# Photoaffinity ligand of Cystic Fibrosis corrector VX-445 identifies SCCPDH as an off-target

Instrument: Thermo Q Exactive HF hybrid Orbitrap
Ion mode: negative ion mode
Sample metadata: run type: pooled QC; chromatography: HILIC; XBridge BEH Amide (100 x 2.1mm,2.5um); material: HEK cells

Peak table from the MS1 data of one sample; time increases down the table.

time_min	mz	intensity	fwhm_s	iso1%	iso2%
5.62	206.103	1.5e5	4	-	-
5.62	385.322	9.8e4	4	17	-
5.62	160.024	7.8e4	4	-	-
5.62	243.062	6.1e4	4	-	-
5.62	146.082	5.8e4	4	-	-
5.62	378.098	5.5e4	4	-	-
5.62	259.130	3.8e4	4	-	-
5.62	198.991	3.2e4	4	-	-
5.62	214.153	2.9e4	4	-	-
5.62	203.067	9.0e4	4	10	-
5.62	173.009	7.4e4	4	-	-
5.62	173.056	6.5e4	5	-	-
5.62	235.004	5.8e4	5	-	-
5.62	133.013	5.1e4	5	-	-
5.62	96.960	3.9e4	4	-	-
5.62	94.981	3.5e4	4	-	-
5.62	174.040	3.4e4	6	-	-
5.62	218.086	3.2e4	4	-	-
5.63	154.965	7.2e4	4	-	-
5.63	473.245	6.7e4	4	-	-
5.63	660.387	3.6e4	4	33	-
5.63	285.073	2.0e5	5	12	-
5.63	302.099	1.9e5	4	17	-
5.63	185.006	1.1e5	4	-	-
5.63	275.089	7.6e4	4	-	-
5.63	217.013	6.2e4	4	-	-
5.63	138.970	6.0e4	4	-	-
5.64	490.224	1.4e5	4	23	-
5.64	92.996	9.4e4	21	-	-
5.64	220.988	6.0e4	4	-	-
5.64	101.024	5.1e4	6	-	-
5.64	197.149	4.2e4	4	-	-
5.64	147.029	4.2e4	5	-	-
5.64	167.015	4.1e4	4	-	-
5.64	226.994	3.5e4	27	-	-
5.64	289.068	3.4e4	4	-	-
5.64	285.000	3.0e4	7	-	-
5.64	187.941	3.9e4	5	-	-
5.65	240.051	6.0e4	4	-	-
5.65	304.078	5.8e4	4	-	-
5.65	110.024	3.4e4	4	-	-
5.66	231.931	1.4e5	6	-	-
5.66	256.059	3.7e4	5	-	-
5.66	317.006	3.3e4	7	-	-
5.66	283.147	3.2e4	6	-	-
5.66	512.206	2.9e4	4	-	-
5.66	188.981	1.5e5	3	-	-
5.66	325.065	3.6e4	5	-	-
5.67	134.864	1.2e5	17	-	-
5.67	144.991	3.9e4	25	-	-
5.67	358.018	3.6e4	7	-	-
5.67	176.997	3.2e4	24	-	-
5.67	455.014	2.9e4	33	-	-
5.67	130.992	2.9e4	27	-	-
5.67	349.012	2.9e4	8	-	-
5.67	132.867	1.6e5	8	-	-
5.67	136.862	5.1e4	15	-	-
5.67	116.928	3.9e4	20	-	-
5.68	342.044	9.4e4	5	-	-
5.68	259.001	4.5e4	28	-	-
5.68	96.970	6.7e4	20	-	-
5.68	170.987	3.9e4	26	-	-
5.72	190.928	1.1e5	20	-	-
5.73	269.088	8.1e4	13	-	-
5.73	146.938	5.8e4	28	-	-
5.73	161.045	3.6e4	14	-	-
5.75	293.049	5.0e4	13	-	-
5.75	225.061	9.0e4	14	-	-
5.75	71.014	4.8e4	13	-	-
5.75	242.052	3.6e4	15	-	-
5.77	276.992	2.9e4	31	-	-
5.77	289.102	4.0e4	6	-	-
5.80	263.097	2.9e4	7	-	-
5.82	262.002	3.4e4	12	-	-
5.82	209.004	3.2e4	25	-	-
5.82	273.017	3.3e4	25	-	-
5.83	323.014	4.2e4	29	-	-
5.83	102.957	3.1e4	17	-	-
5.83	174.956	4.6e4	15	-	-
5.84	270.052	4.3e4	9	-	-
5.89	319.002	2.9e4	30	-	-
5.90	116.071	9.2e4	9	-	-
5.90	291.007	4.8e4	28	-	-
5.90	241.010	3.8e4	25	-	-
5.90	152.996	2.9e4	27	-	-
5.90	264.028	5.8e4	5	-	-
5.90	238.025	3.5e4	5	-	-
5.90	332.016	3.2e4	5	-	-
5.91	399.096	6.3e4	3	26	-
5.91	181.069	8.4e4	7	-	-
5.92	360.130	5.5e4	4	-	-
5.92	146.965	3.8e4	8	-	-
5.92	265.044	4.1e4	4	-	-
5.92	355.020	3.6e4	27	-	-
5.92	172.957	6.0e4	4	-	-
5.92	384.126	4.6e4	3	-	-
5.92	451.110	4.0e4	5	22	-
5.93	405.105	3.0e4	4	-	-
5.94	519.098	3.8e4	3	20	-
5.94	316.041	1.4e5	6	15	-
5.94	129.975	4.4e4	10	-	-
5.94	157.011	4.2e4	17	-	-
5.94	405.017	3.4e4	33	-	-
5.95	384.029	1.2e5	4	19	-
5.95	452.017	9.8e4	4	30	-
5.96	520.004	7.6e4	3	26	-
5.96	536.884	2.9e4	3	-	-
5.97	587.992	7.2e4	3	18	-
5.97	655.980	6.7e4	3	-	-
5.97	723.968	6.0e4	4	21	-
5.97	600.035	3.9e4	6	-	-
5.97	591.984	3.3e4	4	-	-
5.97	464.059	2.9e4	6	-	-
5.97	116.071	1.4e5	10	8	-
5.97	184.059	8.2e4	7	-	-
5.97	532.047	3.5e4	5	-	-
5.97	791.956	3.2e4	4	-	-
5.97	736.010	3.1e4	5	-	-
5.97	659.972	3.1e4	4	-	-
5.98	668.022	3.8e4	5	24	-
5.98	803.998	3.0e4	5	-	-
5.99	760.409	2.9e4	6	-	-
6.00	124.121	2.0e5	6	-	-
6.00	900.411	3.7e4	4	-	-
6.00	828.397	3.2e4	7	-	-
6.00	896.386	2.9e4	5	-	-
6.01	192.109	1.0e5	8	-	-
6.01	112.980	6.3e4	2	-	-
6.01	764.436	3.6e4	5	-	-
6.01	798.430	3.5e4	6	-	-
6.01	794.404	2.9e4	4	-	-
6.02	832.424	3.6e4	5	-	-
6.02	934.404	3.0e4	3	-	-
6.03	696.448	3.0e4	5	-	-
6.03	730.443	4.0e4	4	-	-
6.04	866.417	3.4e4	5	-	-
6.04	112.980	9.7e4	5	-	-
6.04	997.319	2.9e4	4	-	-
6.06	895.842	3.1e4	8	-	-
6.07	759.403	1.1e5	11	-	-
6.07	929.836	3.7e4	9	-	-
6.08	725.911	3.6e4	7	-	-
6.09	112.980	1.4e5	4	-	-
6.09	691.415	7.2e4	11	-	-
6.09	691.882	3.9e4	10	-	-
6.09	1019.831	3.0e4	5	-	-
6.10	622.892	1.3e5	11	-	-
6.10	895.384	1.1e5	10	-	-
6.10	929.334	5.1e4	4	-	-
6.10	1019.486	4.1e4	7	-	-
6.11	249.964	1.5e5	7	-	-
6.11	725.375	9.7e4	11	-	-
6.11	691.382	7.0e4	11	-	-
6.11	929.910	6.7e4	7	-	-
6.11	974.162	4.3e4	5	-	-
6.11	657.421	4.0e4	10	48	-
6.11	623.394	3.0e4	7	-	-
6.11	1030.818	1.1e5	7	-	-
6.11	951.500	3.1e4	8	-	-
6.12	894.843	2.0e5	10	-	-
6.12	996.824	1.9e5	9	-	-
6.12	962.831	1.7e5	9	-	-
6.12	793.362	7.9e4	10	104	-
6.12	657.956	7.6e4	11	-	-
6.12	657.388	6.4e4	10	-	-
6.12	963.325	4.1e4	4	-	-
6.12	861.389	1.1e5	10	-	-
6.12	827.352	7.7e4	7	58	-
6.12	895.341	6.3e4	2	-	-
6.12	250.965	5.7e4	6	-	-
6.13	453.993	6.7e4	8	33	-
6.13	521.981	5.7e4	9	-	-
6.13	386.006	4.8e4	8	-	-
6.13	895.880	3.3e4	7	-	-
6.13	793.398	1.2e5	9	-	-
6.13	827.394	1.2e5	10	-	-
6.13	725.409	1.1e5	10	-	-
6.13	182.043	9.7e4	9	-	-
6.13	112.689	6.8e4	3	-	-
6.13	113.282	6.2e4	3	-	-
6.13	861.345	6.1e4	6	-	-
6.13	454.927	5.4e4	9	-	-
6.14	1042.498	5.4e4	5	-	-
6.14	1042.149	4.5e4	8	-	-
6.14	827.893	4.2e4	3	-	-
6.15	114.055	1.5e5	10	-	-
6.15	793.933	9.7e4	10	22	-
6.15	725.878	8.8e4	11	31	-
6.15	929.378	7.7e4	10	-	-
6.15	759.370	7.4e4	11	78	-
6.15	997.365	7.3e4	8	-	-
6.15	318.952	6.0e4	9	-	-
6.15	318.018	3.3e4	8	-	-
6.15	250.995	3.0e4	24	-	-
6.15	589.969	8.1e4	11	-	-
6.15	303.355	4.1e4	3	-	-
6.15	895.916	3.5e4	6	-	-
6.16	963.370	8.0e4	9	-	-
6.16	259.982	6.1e4	12	-	-
6.16	191.994	2.3e5	13	-	-
6.16	112.990	1.6e5	5	-	-
6.16	861.923	7.3e4	7	-	-
6.16	112.991	5.6e4	7	-	-
6.16	1031.356	5.1e4	8	-	-
6.16	658.890	3.2e4	5	-	-
6.16	1002.336	4.2e4	3	-	-
6.17	900.355	5.3e4	3	-	-
6.17	934.348	4.0e4	9	-	-
6.18	832.367	6.0e4	6	-	-
6.18	968.341	3.8e4	10	-	-
6.18	759.905	3.4e4	10	-	-
6.18	662.397	3.1e4	3	-	-
6.18	866.360	5.0e4	10	-	-
6.18	997.898	3.2e4	7	-	-
6.19	725.943	8.0e4	11	-	-
6.19	798.372	6.2e4	5	27	-
6.19	803.884	5.9e4	6	-	-
6.19	696.391	4.6e4	5	-	-
6.19	900.892	4.0e4	5	-	-
6.19	79.957	3.8e4	13	-	-
6.19	832.904	3.4e4	4	-	-
6.19	798.908	3.0e4	6	-	-
6.19	126.002	7.9e4	13	-	-
6.19	764.379	6.7e4	6	-	-
6.19	730.385	5.7e4	10	-	-
6.20	939.859	3.1e4	8	-	-
6.21	871.871	3.9e4	3	-	-
6.21	866.898	3.2e4	9	-	-
6.21	531.932	1.1e5	5	12	-
6.21	667.908	1.0e5	5	16	-
6.21	599.920	1.0e5	5	-	-
6.21	735.896	7.0e4	5	-	-
6.21	125.010	3.7e4	13	-	-
6.22	215.159	2.2e5	6	8	-
6.22	463.944	1.1e5	8	-	-
6.22	395.957	1.1e5	12	7	-
6.22	152.119	7.0e4	6	-	-
6.22	623.086	3.5e4	4	-	-
6.23	327.970	1.0e5	13	-	-
6.24	208.072	3.0e4	23	-	-
6.24	132.867	5.7e4	2	-	-
6.24	487.110	5.3e4	4	-	-
6.24	555.097	4.5e4	4	-	-
6.24	419.122	4.4e4	5	-	-
6.25	183.075	3.9e4	8	-	-
6.25	123.901	3.1e4	10	-	-
6.28	271.104	9.0e4	6	12	-
6.28	157.011	3.3e4	36	-	-
6.28	132.867	1.1e5	3	-	-
6.29	163.060	3.6e4	8	-	-
6.29	394.891	5.5e4	38	-	-
6.30	295.065	5.9e4	7	-	-
6.31	102.957	3.9e4	37	-	-
6.31	244.067	3.6e4	6	-	-
6.31	132.867	1.5e5	1	-	-
6.31	219.045	6.9e4	5	-	-
6.31	217.048	2.0e5	6	-	-
6.31	136.862	4.8e4	7	-	-
6.32	326.903	4.7e4	37	-	-
6.33	134.864	1.0e5	8	-	-
6.34	132.867	1.6e5	4	-	-
6.45	164.956	3.4e4	37	-	-
6.47	254.926	2.9e4	37	-	-
6.48	293.049	5.9e4	10	10	-
6.48	105.019	3.3e4	10	-	-
6.48	217.030	1.1e5	8	-	-
6.49	161.045	5.3e4	8	-	-
6.49	119.034	5.6e4	8	-	-
6.50	242.052	7.9e4	9	8	-
6.50	143.034	3.2e4	8	-	-
6.50	101.024	4.3e4	9	-	-
6.51	269.088	7.7e4	9	-	-
6.51	71.014	4.9e4	8	-	-
6.57	514.673	8.0e4	7	20	-
6.59	515.175	4.2e4	7	-	-
6.64	129.975	5.2e4	38	-	-
6.64	190.928	1.1e5	41	-	-
6.64	211.001	8.8e4	8	-	-
6.69	261.073	3.9e4	5	-	-
6.69	132.867	1.8e5	20	-	-
6.73	245.043	3.8e4	6	-	-
6.75	136.862	5.6e4	20	-	-
6.81	134.864	1.4e5	20	-	-
6.81	299.098	3.1e4	8	-	-
6.83	303.084	1.5e5	5	-	-
6.83	325.065	5.4e4	4	12	-
6.86	146.965	6.6e4	20	-	-
6.88	334.025	3.4e4	2	-	-
6.88	302.099	3.1e4	5	-	-
6.89	266.037	3.6e4	2	-	-
6.90	229.987	3.9e4	6	-	-
6.90	250.021	3.4e4	3	-	-
6.90	188.020	3.3e4	3	-	-
6.90	215.039	5.5e4	3	-	-
6.90	351.101	5.5e4	3	-	-
6.91	436.165	5.7e4	3	13	-
6.93	545.253	4.8e4	7	22	-
6.93	676.323	4.0e4	6	33	-
6.95	112.051	1.3e5	3	-	-
6.95	523.271	5.3e4	6	-	-
6.96	261.064	4.0e4	7	-	-
6.96	446.121	2.9e4	7	-	-
6.97	654.341	8.9e4	6	27	-
6.98	392.201	9.9e4	7	-	-
6.98	131.058	4.5e4	6	-	-
6.98	261.132	2.1e5	6	10	-
6.98	110.984	1.2e5	1	-	-
6.98	785.411	7.2e4	6	31	-
6.99	107.025	5.8e4	81	-	-
6.99	700.347	3.4e4	5	-	-
6.99	78.959	2.0e5	2	-	-
6.99	112.051	1.7e5	3	-	-
7.00	373.011	4.4e4	27	-	-
7.00	146.987	3.1e4	15	-	-
7.00	226.083	1.1e5	5	-	-
7.00	274.974	5.0e4	5	-	-
7.00	124.007	5.0e4	5	-	-
7.00	323.013	4.7e4	17	-	-
7.00	170.987	4.4e4	19	-	-
7.01	308.998	4.3e4	19	-	-
7.01	84.009	3.2e4	15	-	-
7.01	105.019	4.7e4	7	-	-
7.01	112.051	1.6e5	4	8	6
7.01	291.007	5.7e4	31	-	-
7.01	337.044	3.6e4	5	-	-
7.01	88.044	3.5e4	3	-	-
7.02	635.264	5.5e4	3	31	-
7.03	115.003	7.0e4	6	-	-
7.03	390.870	3.6e4	8	-	-
7.03	401.005	3.2e4	14	-	-
7.03	242.055	7.1e4	4	-	-
7.03	134.017	5.8e4	6	18	-
7.03	339.008	3.6e4	25	-	-
7.03	147.029	3.2e4	5	-	-
7.04	373.124	5.9e4	4	-	-
7.04	526.176	3.8e4	3	-	-
7.04	368.161	3.5e4	4	-	-
7.04	390.143	3.4e4	4	-	-
7.04	232.931	6.6e4	7	21	-
7.04	285.001	5.4e4	8	-	-
7.04	191.019	4.9e4	6	-	-
7.04	130.992	3.9e4	11	-	-
7.04	299.016	3.8e4	7	-	-
7.04	331.022	3.1e4	7	-	-
7.05	136.862	9.3e4	32	-	-
7.05	185.006	4.9e4	7	-	-
7.05	399.009	3.6e4	11	-	-
7.05	387.026	2.9e4	14	-	-
7.06	235.004	6.4e4	7	-	-
7.06	485.117	5.4e4	3	-	-
7.06	229.937	3.3e4	7	-	-
7.06	134.864	2.0e5	45	-	-
7.06	287.052	1.8e5	6	10	-
7.06	187.941	1.6e5	7	-	-
7.06	264.037	1.1e5	5	-	-
7.06	360.072	7.1e4	5	18	-
7.06	317.006	5.4e4	8	-	-
7.06	367.003	3.6e4	11	-	-
7.06	378.020	3.4e4	4	-	-
7.06	376.029	3.1e4	4	-	-
7.07	202.997	8.8e4	7	-	-
7.07	138.984	6.8e4	7	-	-
7.07	497.172	4.7e4	4	-	-
7.07	597.110	3.7e4	3	-	-
7.07	267.010	5.4e4	6	-	-
7.07	220.988	4.8e4	8	-	-
7.07	349.013	3.8e4	10	-	-
7.07	217.013	3.6e4	6	-	-
7.07	381.019	3.3e4	9	-	-
7.07	305.079	3.0e4	6	-	-
7.08	334.970	5.9e4	3	-	-
7.08	472.064	4.1e4	3	-	-
7.08	371.066	9.0e4	5	-	-
7.08	190.951	6.2e4	4	-	-
7.08	302.052	5.4e4	5	-	-
7.08	252.994	4.2e4	7	-	-
7.09	188.981	4.2e4	8	-	-
7.09	483.059	3.1e4	4	-	-
7.09	251.913	7.1e4	5	-	-
7.09	500.882	2.9e4	3	-	-
7.10	244.960	2.0e5	6	-	-
7.10	356.952	1.0e5	4	-	-
7.10	468.945	4.3e4	4	-	-
7.10	208.962	3.3e4	7	-	-
7.11	490.927	4.1e4	4	-	-
7.11	342.937	3.1e4	6	-	-
7.12	378.934	6.8e4	5	-	-
7.12	312.947	3.7e4	7	-	-
7.12	178.972	9.1e4	9	-	-
7.12	230.944	3.4e4	9	-	-
7.14	217.119	3.6e4	7	-	-
7.14	346.993	4.1e4	7	-	-
7.18	373.209	1.4e5	6	20	-
7.18	434.214	3.8e4	5	19	-
7.22	127.051	7.9e4	6	-	-
7.27	146.965	8.5e4	9	-	-
7.27	430.157	1.4e5	4	20	-
7.27	374.094	7.9e4	4	-	-
7.27	192.033	7.2e4	6	-	-
7.27	347.075	5.3e4	4	-	-
